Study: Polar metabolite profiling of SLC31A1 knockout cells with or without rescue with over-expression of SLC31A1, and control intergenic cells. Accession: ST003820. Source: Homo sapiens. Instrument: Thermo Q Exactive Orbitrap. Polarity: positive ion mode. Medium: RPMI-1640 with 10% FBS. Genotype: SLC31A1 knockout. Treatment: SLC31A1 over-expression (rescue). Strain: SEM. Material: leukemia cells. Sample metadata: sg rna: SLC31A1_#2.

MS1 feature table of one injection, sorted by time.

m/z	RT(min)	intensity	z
550.838	17.77	3.4e5	-
342.897	17.77	3.4e5	-
761.295	17.77	3.4e5	-
778.830	17.77	3.0e5	-
236.933	17.77	3.0e5	-
359.896	17.77	2.9e5	-
235.015	17.77	2.6e5	-
275.034	17.77	2.1e5	-
687.802	17.80	1.2e6	-
793.766	17.80	1.1e6	-
274.922	17.80	1.1e6	-
234.929	17.80	9.0e5	-
783.778	17.80	6.6e5	-
128.964	17.80	6.1e5	-
128.966	17.80	5.9e5	-
868.731	17.80	5.9e5	-
358.918	17.80	5.5e5	-
166.975	17.80	5.1e5	-
168.953	17.80	3.9e5	-
242.284	17.80	3.6e5	-
234.821	17.80	3.5e5	-
89.416	17.80	2.7e5	-
519.839	17.80	2.7e5	-
84.969	17.80	2.7e5	-
438.833	17.80	2.5e5	-
89.417	17.80	2.5e5	-
128.932	17.80	2.4e5	-
413.266	17.80	2.2e5	-
380.900	17.82	3.2e6	-
548.865	17.82	2.7e6	-
822.794	17.82	2.7e6	1
276.914	17.82	2.4e6	-
844.775	17.82	2.3e6	-
760.794	17.82	2.3e6	-
128.947	17.82	2.2e6	-
822.743	17.82	1.6e6	-
800.812	17.82	1.5e6	-
105.042	17.82	1.5e6	-
835.758	17.82	1.4e6	-
274.926	17.82	1.3e6	-
667.793	17.82	1.3e6	-
128.914	17.82	1.3e6	-
802.785	17.82	1.3e6	-
751.776	17.82	1.2e6	-
762.766	17.82	9.7e5	-
968.777	17.82	8.3e5	-
780.803	17.82	8.1e5	-
773.757	17.82	8.1e5	-
700.768	17.82	7.7e5	-
784.744	17.82	6.7e5	-
689.775	17.82	6.6e5	-
645.811	17.82	6.3e5	-
340.903	17.82	6.0e5	-
917.767	17.82	5.7e5	-
128.944	17.82	5.7e5	-
665.820	17.82	5.6e5	-
943.690	17.82	5.2e5	-
929.761	17.82	5.1e5	-
888.709	17.82	5.1e5	-
572.805	17.82	4.7e5	-
104.008	17.82	4.0e5	-
700.798	17.82	3.3e5	-
909.250	17.82	3.2e5	-
274.788	17.82	3.1e5	-
80.085	17.82	3.0e5	-
261.121	17.82	2.7e5	-
75.200	17.82	2.5e5	-
77.639	17.82	2.4e5	-
75.200	17.82	2.2e5	-
91.859	17.82	2.0e5	-
526.832	17.85	2.9e6	-
234.077	17.85	2.8e6	1
866.725	17.85	2.3e6	-
605.792	17.85	1.7e6	-
910.723	17.85	1.7e6	-
848.721	17.85	1.7e6	-
464.858	17.85	1.6e6	-
815.748	17.85	1.3e6	-
771.785	17.85	1.2e6	1
740.785	17.85	1.2e6	-
711.757	17.85	1.2e6	-
707.811	17.85	9.1e5	-
795.739	17.85	7.5e5	-
504.850	17.85	6.7e5	-
908.747	17.85	6.5e5	-
919.739	17.85	6.3e5	-
140.959	17.85	5.8e5	-
921.712	17.85	5.3e5	-
853.795	17.85	5.0e5	-
73.196	17.85	4.7e5	-
753.748	17.85	4.1e5	-
463.873	17.85	3.5e5	-
668.295	17.85	3.0e5	-
80.084	17.85	2.9e5	-
84.970	17.85	2.8e5	-
202.933	17.85	2.6e5	-
527.887	17.85	2.6e5	-
239.089	17.85	2.5e5	-
140.068	17.85	2.5e5	-
70.753	17.85	2.4e5	-
